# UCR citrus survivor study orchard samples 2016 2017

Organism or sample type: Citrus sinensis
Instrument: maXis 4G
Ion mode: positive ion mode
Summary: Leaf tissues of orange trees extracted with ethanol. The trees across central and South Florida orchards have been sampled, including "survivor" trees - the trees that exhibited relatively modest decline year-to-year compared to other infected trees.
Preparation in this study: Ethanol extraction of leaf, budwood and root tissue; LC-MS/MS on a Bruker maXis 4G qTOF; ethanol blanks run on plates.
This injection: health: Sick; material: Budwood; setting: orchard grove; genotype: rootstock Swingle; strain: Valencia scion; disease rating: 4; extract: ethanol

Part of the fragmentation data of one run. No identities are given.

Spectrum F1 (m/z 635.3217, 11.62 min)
{"peaks": [[635.3264, 1000], [561.2872, 117], [461.2382, 62], [563.2935, 47], [562.2532, 40], [489.2684, 39], [534.2575, 37], [334.2068, 36], [275.8839, 35], [460.0156, 35], [446.2094, 32], [155.0177, 31], [419.2350, 31], [505.2576, 31], [560.9941, 31], [296.8622, 30], [409.8721, 30], [535.2701, 30], [447.2197, 29], [178.9566, 28], [517.2582, 28], [533.2524, 28]]}

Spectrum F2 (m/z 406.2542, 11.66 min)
{"peaks": [[385.7353, 1000], [395.2506, 945], [394.7394, 755], [395.7478, 607], [386.2425, 561], [387.2382, 479], [384.2366, 451], [145.0491, 358], [97.0267, 296], [386.7278, 296], [246.0650, 183], [396.7477, 183], [101.0228, 179], [396.2480, 171], [388.7845, 148], [202.0406, 128], [222.0877, 128], [261.0270, 128], [386.9712, 128], [140.0002, 125], [359.7119, 121], [397.2294, 117]]}

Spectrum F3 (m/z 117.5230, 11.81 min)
{"peaks": [[76.9336, 1000], [94.9416, 581]]}

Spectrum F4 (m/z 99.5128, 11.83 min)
{"peaks": [[97.0096, 1000], [88.0060, 419], [80.0012, 302], [98.0063, 243], [79.0191, 213]]}

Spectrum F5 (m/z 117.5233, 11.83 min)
{"peaks": [[115.9519, 1000], [95.9441, 953]]}

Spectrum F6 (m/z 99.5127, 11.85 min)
{"peaks": [[97.0087, 1000], [88.0045, 315], [74.9388, 127], [98.0088, 88]]}

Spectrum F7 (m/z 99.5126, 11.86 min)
{"peaks": [[97.0096, 1000], [88.0019, 180], [83.0876, 131], [87.9333, 131], [74.9345, 111], [98.0086, 111], [89.9695, 66]]}

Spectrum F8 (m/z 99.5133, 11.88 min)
{"peaks": [[97.0099, 1000], [88.0056, 402], [83.0853, 121], [88.9999, 103], [98.0071, 85]]}

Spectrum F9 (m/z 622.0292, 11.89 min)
{"peaks": [[622.0299, 1000], [540.0090, 151], [285.1281, 125], [415.9753, 125], [619.3633, 116], [619.4474, 109], [393.9777, 106], [441.1335, 106], [432.7547, 100], [579.7667, 100], [618.5036, 100], [558.0118, 93], [520.8022, 84], [284.8337, 80], [515.3322, 80], [556.6208, 74], [620.4550, 74], [183.9848, 71], [290.9288, 71], [405.1394, 71], [408.7415, 71], [316.9443, 68]]}

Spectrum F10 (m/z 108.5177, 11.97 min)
{"peaks": [[106.0162, 1000], [98.0129, 676], [97.0111, 514]]}

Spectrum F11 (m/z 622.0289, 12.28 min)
{"peaks": [[622.0281, 1000], [284.8207, 216], [285.9516, 143], [269.9329, 139], [329.9550, 136], [184.8883, 132], [366.2323, 125], [190.9052, 122], [421.7929, 122], [289.9453, 112], [113.0572, 98], [228.9274, 98], [495.3986, 98], [533.3686, 98], [171.9487, 94], [337.0149, 91], [619.3390, 91], [339.1989, 84], [261.2169, 80], [428.7541, 80], [488.7763, 80], [575.2561, 80]]}

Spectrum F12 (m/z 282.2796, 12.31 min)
{"peaks": [[282.2829, 1000], [279.9070, 535], [261.8936, 313], [99.0844, 156], [228.8925, 153], [171.0555, 131], [233.9024, 127], [243.8517, 120], [225.9004, 116], [231.9087, 109], [279.8476, 109], [274.0844, 98], [189.8769, 95], [235.9141, 95], [253.8666, 95], [234.8958, 84], [215.0850, 80], [248.9188, 80], [241.2755, 76], [146.0164, 73], [184.0513, 73], [238.8676, 73]]}

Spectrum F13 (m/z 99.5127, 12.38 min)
{"peaks": [[97.0108, 1000], [88.0043, 196]]}

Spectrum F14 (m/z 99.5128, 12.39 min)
{"peaks": [[97.0100, 1000], [88.0039, 164], [98.0095, 125], [87.0041, 100], [89.0028, 82]]}

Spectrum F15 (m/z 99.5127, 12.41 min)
{"peaks": [[97.0104, 1000], [88.0026, 466], [89.0475, 220]]}

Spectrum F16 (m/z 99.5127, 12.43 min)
{"peaks": [[97.0104, 1000], [88.0069, 427], [98.0063, 369], [89.0030, 159]]}

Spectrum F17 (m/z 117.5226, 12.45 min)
{"peaks": [[94.9447, 1000], [88.0218, 571], [100.1094, 551], [115.9519, 449], [75.9486, 408], [95.9512, 408], [77.9359, 367], [93.9475, 367], [76.9365, 286]]}

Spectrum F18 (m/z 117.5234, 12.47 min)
{"peaks": [[94.9439, 1000], [76.9152, 714], [112.9475, 536]]}

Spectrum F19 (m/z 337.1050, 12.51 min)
{"peaks": [[337.1040, 1000], [268.8491, 75], [121.1012, 62], [335.2491, 62], [139.9858, 60], [282.1471, 57], [231.9323, 55], [82.9469, 52], [296.3110, 52], [311.1611, 52], [270.2797, 50], [215.0403, 40], [149.1332, 37], [158.9611, 32]]}

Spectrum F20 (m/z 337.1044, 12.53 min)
{"peaks": [[337.1056, 1000], [335.2647, 60], [178.1138, 57], [124.0374, 50], [172.1266, 50], [335.2376, 48], [199.0405, 42], [308.8978, 41], [210.0934, 37], [81.0723, 35], [238.8912, 32], [326.9102, 32], [233.1057, 28]]}

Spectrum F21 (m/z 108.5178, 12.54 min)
{"peaks": [[87.0034, 1000], [97.0070, 851], [98.0149, 740]]}

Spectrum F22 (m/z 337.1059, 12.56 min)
{"peaks": [[337.1022, 1000], [257.9118, 69], [335.2218, 60], [287.8817, 58], [259.1468, 54], [277.0287, 47], [335.1214, 45], [207.2100, 43], [290.8855, 41], [220.0683, 39], [293.0370, 39], [335.2562, 39], [312.0989, 36], [321.3167, 36], [335.1800, 36], [335.3339, 34]]}

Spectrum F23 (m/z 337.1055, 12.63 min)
{"peaks": [[337.1077, 1000], [190.9017, 100], [334.1042, 82], [110.9259, 76], [261.1837, 54], [314.7102, 50], [218.8703, 42], [288.8777, 42], [247.8757, 40], [318.9124, 38], [214.9807, 36], [239.9027, 36], [111.0775, 34], [119.9526, 34], [335.2076, 34], [309.8960, 30], [222.1176, 28], [335.3003, 26]]}

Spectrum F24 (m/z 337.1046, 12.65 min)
{"peaks": [[337.1043, 1000], [312.9897, 101], [193.1601, 72], [272.7632, 72], [334.2659, 69], [168.1383, 64], [296.7451, 64], [80.9489, 59], [274.8073, 59], [277.9795, 59], [91.9657, 56], [109.0765, 56], [158.0311, 56], [218.1911, 48], [169.0049, 45], [201.0769, 45], [320.2051, 45], [321.1378, 45], [253.0769, 40], [272.8538, 40], [273.2691, 35], [253.9904, 32]]}

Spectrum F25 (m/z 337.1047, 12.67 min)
{"peaks": [[337.1053, 1000], [335.2675, 159], [121.1036, 84], [163.0838, 84], [269.8709, 81], [331.8258, 78], [226.9428, 72], [262.2556, 72], [307.2013, 69], [280.1591, 66], [247.2458, 59], [273.0757, 59], [132.9947, 56], [154.0605, 56]]}

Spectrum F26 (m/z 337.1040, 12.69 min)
{"peaks": [[337.1061, 1000], [190.9049, 198], [246.0652, 129], [335.1351, 129], [334.9738, 99], [182.8927, 91], [214.8894, 84], [335.2565, 84], [254.9284, 80], [279.0924, 72], [288.8817, 72], [202.1361, 68], [198.8790, 65], [291.1142, 61], [278.1520, 53], [335.1831, 46]]}

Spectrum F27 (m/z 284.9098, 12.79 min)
{"peaks": [[261.8961, 1000], [263.8880, 489], [279.9081, 446], [283.2832, 437], [233.9039, 260], [256.8940, 255], [246.9069, 225], [228.8966, 195], [238.8844, 195], [220.8703, 177], [283.1751, 169], [158.9722, 156], [251.9214, 147], [115.9641, 143], [151.0895, 143], [281.9053, 134], [210.8673, 130], [116.9731, 125], [269.9138, 125], [111.0461, 121], [242.2496, 121], [268.0711, 121]]}

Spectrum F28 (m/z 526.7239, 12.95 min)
{"peaks": [[190.9024, 1000], [208.9093, 121], [191.9047, 115], [419.4893, 100], [483.0052, 97], [158.9801, 94], [218.0885, 86], [158.9630, 83], [96.9222, 74], [192.8990, 74], [222.9740, 71], [524.5295, 71], [164.0561, 65], [184.9840, 65], [209.9071, 65], [320.8368, 65], [178.9913, 62], [271.0031, 62], [322.7903, 62], [479.9778, 62], [524.2525, 62], [298.8289, 59]]}

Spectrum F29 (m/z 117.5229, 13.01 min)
{"peaks": [[76.9322, 1000], [94.9289, 678]]}

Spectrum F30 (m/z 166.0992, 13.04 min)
{"peaks": [[166.0978, 1000], [124.0886, 518], [125.0655, 146], [120.0696, 133], [115.9728, 108], [126.0998, 86], [125.0825, 79], [121.0745, 63], [148.0868, 60], [123.0891, 54], [83.0586, 51]]}

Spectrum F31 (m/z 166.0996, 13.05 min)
{"peaks": [[124.0871, 1000], [166.0985, 797], [148.0841, 93], [139.0318, 87], [80.9509, 83], [85.0373, 83], [107.0494, 77], [120.9760, 70], [125.0802, 70], [125.1067, 67], [106.9079, 50]]}

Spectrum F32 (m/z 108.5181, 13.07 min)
{"peaks": [[108.5171, 1000], [100.5117, 442]]}

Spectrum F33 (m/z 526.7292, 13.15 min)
{"peaks": [[190.9033, 1000], [226.9520, 206], [208.9135, 171], [290.8788, 136], [524.8334, 125], [90.9778, 121], [330.1137, 117], [144.0981, 105], [270.9612, 101], [321.8676, 97], [259.1039, 93], [188.0770, 89], [262.8484, 89], [342.7677, 82], [184.8943, 78], [244.8462, 78], [461.3754, 78], [523.5482, 78], [257.9195, 74], [283.2810, 74], [320.8664, 74], [358.9993, 74]]}

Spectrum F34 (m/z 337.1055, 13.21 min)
{"peaks": [[337.1075, 1000], [308.1437, 43], [135.1248, 37], [249.0578, 34], [242.8633, 29], [173.0866, 28], [295.0471, 28], [99.0809, 27], [132.9634, 27], [107.9686, 24], [296.3333, 21], [266.1348, 19], [192.9572, 17]]}

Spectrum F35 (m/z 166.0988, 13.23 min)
{"peaks": [[166.0999, 1000], [124.0893, 336], [125.0792, 206], [145.9485, 114], [149.0792, 114], [84.0478, 103], [124.0658, 74], [126.0862, 74], [150.0871, 58], [82.9422, 53], [80.9499, 45]]}

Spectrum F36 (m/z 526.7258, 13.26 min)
{"peaks": [[190.9038, 1000], [208.9144, 178], [80.9486, 146], [191.8971, 119], [329.0094, 111], [409.1935, 111], [270.1183, 100], [345.0728, 92], [202.8986, 86], [226.9542, 86], [297.2132, 84], [417.7096, 81], [484.9828, 81], [500.6953, 76], [293.8567, 73], [192.9013, 70], [310.8260, 70], [524.8342, 70], [158.9697, 68], [523.6226, 65], [191.0388, 62], [436.7632, 62]]}

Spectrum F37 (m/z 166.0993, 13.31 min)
{"peaks": [[166.0960, 1000], [124.0867, 498], [148.0869, 214], [126.0985, 200], [137.9685, 200], [125.0840, 186], [126.0711, 140], [80.9488, 135], [135.0550, 98], [124.0668, 88], [140.0886, 79], [149.0881, 51]]}

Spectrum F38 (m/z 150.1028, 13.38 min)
{"peaks": [[150.1011, 1000], [80.9478, 253], [137.0142, 113], [124.0739, 102], [134.0922, 102], [116.9698, 91], [133.0780, 91], [125.0675, 64], [83.0558, 49]]}

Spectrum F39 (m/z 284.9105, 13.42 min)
{"peaks": [[261.8902, 1000], [279.9064, 709], [283.1586, 350], [243.8864, 345], [228.8948, 341], [238.8825, 327], [281.9016, 327], [80.9484, 314], [256.8843, 277], [156.1117, 223], [262.8890, 218], [280.8986, 209], [263.8849, 205], [283.2837, 191], [216.9273, 177], [195.0671, 164], [259.9048, 159], [233.8988, 155], [241.2729, 146], [83.0758, 141], [211.8916, 136], [169.9535, 127]]}

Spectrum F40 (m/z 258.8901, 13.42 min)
{"peaks": [[90.9769, 1000], [230.0587, 297], [229.0539, 267], [165.1091, 220], [129.0511, 159], [203.0715, 154], [257.0929, 144], [201.0564, 133], [213.0920, 123], [257.1566, 118], [189.0551, 113], [80.9489, 103], [151.1453, 103], [188.0540, 103], [135.0558, 97], [253.8969, 97], [231.0966, 92], [98.1062, 87], [220.8574, 87], [241.2671, 87], [206.8853, 82], [216.1473, 72]]}

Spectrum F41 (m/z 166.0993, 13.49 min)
{"peaks": [[166.0983, 1000], [124.0875, 241], [148.0856, 234], [139.0883, 91], [80.9535, 88], [106.0730, 88], [109.0787, 84], [84.0769, 59], [126.0873, 59], [138.0885, 59], [125.0814, 41]]}

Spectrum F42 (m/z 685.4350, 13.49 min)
{"peaks": [[685.4362, 1000], [90.9760, 99], [191.9046, 75], [683.4070, 55], [190.9006, 50], [640.9717, 49], [169.0014, 47], [352.7910, 46], [481.8987, 46], [229.0127, 42], [446.7153, 42], [342.7715, 40], [470.7251, 40], [665.4752, 40], [209.1226, 39], [422.3848, 39], [140.0671, 37], [335.8479, 37], [429.2587, 37], [468.7225, 37], [226.9586, 36], [307.1970, 36]]}

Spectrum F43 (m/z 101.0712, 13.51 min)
{"peaks": [[101.0703, 1000], [100.5110, 91], [100.1118, 67], [101.1124, 59], [101.1456, 30]]}

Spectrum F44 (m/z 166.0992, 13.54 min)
{"peaks": [[166.0993, 1000], [124.0860, 188], [148.0872, 96], [149.0689, 85], [149.0505, 76], [124.0648, 69], [124.8670, 60], [125.0902, 60], [126.0784, 60], [109.0244, 57], [83.0628, 50], [147.0872, 48], [137.9922, 46], [126.0151, 44], [146.9705, 44], [149.0935, 39], [125.0674, 34]]}

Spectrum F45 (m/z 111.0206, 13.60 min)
{"peaks": [[97.0095, 1000], [106.0150, 681], [98.0108, 453], [88.0034, 396], [109.0194, 308], [111.0198, 132], [100.0135, 127], [106.1073, 98], [107.0101, 86], [103.1408, 73], [96.9689, 67], [78.9979, 60], [101.0083, 54], [95.0413, 47], [96.9035, 41], [107.1248, 29]]}

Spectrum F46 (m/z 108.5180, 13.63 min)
{"peaks": [[108.0588, 1000], [107.0751, 645], [108.0802, 629], [107.9701, 436]]}

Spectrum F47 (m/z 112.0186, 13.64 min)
{"peaks": [[106.0144, 1000], [97.0097, 835], [98.0084, 764], [109.0194, 673], [88.0056, 475], [107.0132, 417], [100.0128, 222], [112.0213, 189], [90.0007, 185], [89.0034, 162], [110.0118, 111], [99.0091, 94], [89.0786, 77], [108.8660, 74], [102.9574, 67], [99.9078, 51], [109.0747, 51]]}

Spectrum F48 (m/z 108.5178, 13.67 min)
{"peaks": [[97.9522, 1000]]}

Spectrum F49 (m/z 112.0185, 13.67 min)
{"peaks": [[97.0094, 1000], [106.0152, 552], [109.0212, 345], [88.0057, 299], [110.0160, 220], [100.0127, 169], [101.0121, 115], [108.9827, 115], [112.0166, 113], [98.0068, 107], [88.9785, 87], [107.0160, 87], [79.0001, 79], [97.1168, 74], [88.0879, 72], [107.9954, 69], [104.9484, 66], [108.8789, 64], [100.9426, 59], [84.9450, 54], [101.1372, 49]]}

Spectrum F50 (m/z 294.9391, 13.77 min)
{"peaks": [[158.9640, 1000], [226.9464, 659], [90.9754, 551], [160.9742, 293], [151.1528, 251], [227.9510, 228], [213.1169, 186], [113.0381, 162], [137.1308, 144], [252.1234, 138], [215.8930, 132], [267.1512, 126], [128.1429, 120], [182.0963, 120], [254.2806, 120], [80.9430, 114], [139.1452, 114], [91.9836, 102], [252.2741, 96], [239.1541, 90], [250.8723, 72]]}

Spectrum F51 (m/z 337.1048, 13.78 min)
{"peaks": [[337.1032, 1000], [82.9461, 78], [335.1382, 76], [335.2181, 59], [233.0004, 55], [189.0671, 53], [321.2977, 53], [237.0339, 51], [135.0008, 44], [190.8859, 44], [296.1226, 44], [221.1140, 42], [291.8934, 42], [319.2567, 40], [335.1754, 40], [188.9025, 38], [196.8602, 38], [331.9802, 38], [296.3365, 36], [335.2804, 28]]}

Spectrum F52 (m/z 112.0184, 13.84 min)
{"peaks": [[98.0067, 1000], [97.0108, 977], [106.0155, 676], [100.0153, 255], [109.0199, 243], [107.0105, 228], [89.0012, 127], [105.9888, 108], [110.0172, 104], [102.9556, 100], [79.0008, 93], [88.0062, 89], [107.1394, 77], [102.0977, 50]]}

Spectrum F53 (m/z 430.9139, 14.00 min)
{"peaks": [[226.9517, 1000], [158.9633, 391], [90.9769, 176], [362.9211, 111], [230.9626, 99], [80.9483, 97], [147.0014, 92], [107.9660, 87], [92.9837, 84], [252.9113, 74], [428.9051, 72], [228.9653, 69], [147.9122, 64], [320.8636, 64], [429.0082, 62], [429.3178, 62], [338.8987, 57], [428.3227, 54], [429.2173, 54], [252.9566, 49], [313.9313, 49], [344.1020, 49]]}

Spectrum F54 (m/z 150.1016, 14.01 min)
{"peaks": [[150.0999, 1000], [111.0705, 138], [134.0750, 138], [80.9470, 130], [133.0754, 105], [110.0866, 100], [108.9052, 92], [122.0685, 71], [124.0794, 71], [109.0762, 67], [83.0608, 54]]}

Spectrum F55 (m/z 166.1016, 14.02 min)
{"peaks": [[166.1001, 1000], [124.0852, 283], [125.0826, 275], [123.0925, 257], [83.0599, 140], [148.0884, 134], [160.1264, 113], [124.0683, 81], [120.0841, 78], [149.0712, 78], [82.9453, 72], [80.0126, 69], [84.0556, 69], [148.0419, 63], [121.9702, 60], [139.1010, 48], [80.9487, 33]]}

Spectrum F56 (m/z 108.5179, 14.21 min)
{"peaks": [[108.5184, 1000], [101.5732, 551], [106.0152, 449]]}

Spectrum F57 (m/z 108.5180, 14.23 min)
{"peaks": [[82.0641, 1000], [98.9495, 923], [80.9405, 423]]}

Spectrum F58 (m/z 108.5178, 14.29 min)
{"peaks": [[83.2693, 1000]]}

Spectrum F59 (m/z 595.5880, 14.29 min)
{"peaks": [[226.9505, 1000], [595.5946, 474], [538.6050, 439], [282.3087, 434], [158.9649, 422], [493.5571, 202], [593.6117, 202], [282.3385, 191], [537.5364, 191], [238.9059, 179], [254.2851, 179], [207.9379, 173], [457.8370, 173], [188.9501, 168], [250.1290, 168], [90.9783, 162], [283.2933, 162], [310.3315, 162], [208.8786, 156], [358.9360, 156], [579.0993, 156], [181.9799, 150]]}

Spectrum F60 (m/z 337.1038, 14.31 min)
{"peaks": [[337.1060, 1000], [335.1966, 136], [134.9996, 110], [89.0626, 90], [321.2776, 90], [316.9124, 76], [207.1416, 70], [318.1399, 70], [288.8830, 66], [82.9413, 63], [223.1075, 63], [280.2445, 56], [270.9825, 53], [280.3522, 53], [268.9921, 50], [311.0420, 50], [242.8502, 47], [220.8689, 40]]}

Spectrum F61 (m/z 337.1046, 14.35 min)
{"peaks": [[337.1046, 1000], [83.0895, 81], [117.8912, 68], [335.1330, 66], [296.3307, 48], [190.9090, 44], [269.0104, 42], [196.0470, 39], [179.1303, 35], [277.1564, 27], [319.2935, 27], [118.9775, 24], [123.0765, 23], [335.0505, 23], [128.9524, 21], [270.9789, 18]]}

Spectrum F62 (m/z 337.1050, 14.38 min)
{"peaks": [[337.1045, 1000], [158.9632, 45], [226.9667, 40], [190.9141, 36], [270.8932, 33], [335.2382, 29], [158.9846, 27], [97.0671, 26], [240.0040, 26], [214.2518, 24], [253.1346, 24], [265.2542, 24], [151.0978, 23], [208.2055, 23], [288.9355, 22], [290.8459, 20], [293.1002, 20], [82.9421, 18], [202.9661, 18], [209.0192, 18], [296.3300, 18], [150.0933, 17]]}

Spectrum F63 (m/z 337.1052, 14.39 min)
{"peaks": [[337.1056, 1000], [279.1645, 27], [135.0004, 27], [81.0694, 25], [100.0756, 23], [132.9865, 23], [191.1324, 23], [200.0852, 23], [262.8582, 23], [334.9782, 23], [268.9709, 22], [151.0934, 21], [278.9016, 21], [318.7524, 21], [291.1949, 20], [201.0155, 19], [270.9701, 19], [202.1066, 18], [269.0975, 18], [335.2174, 18], [184.8938, 16], [203.0424, 16]]}
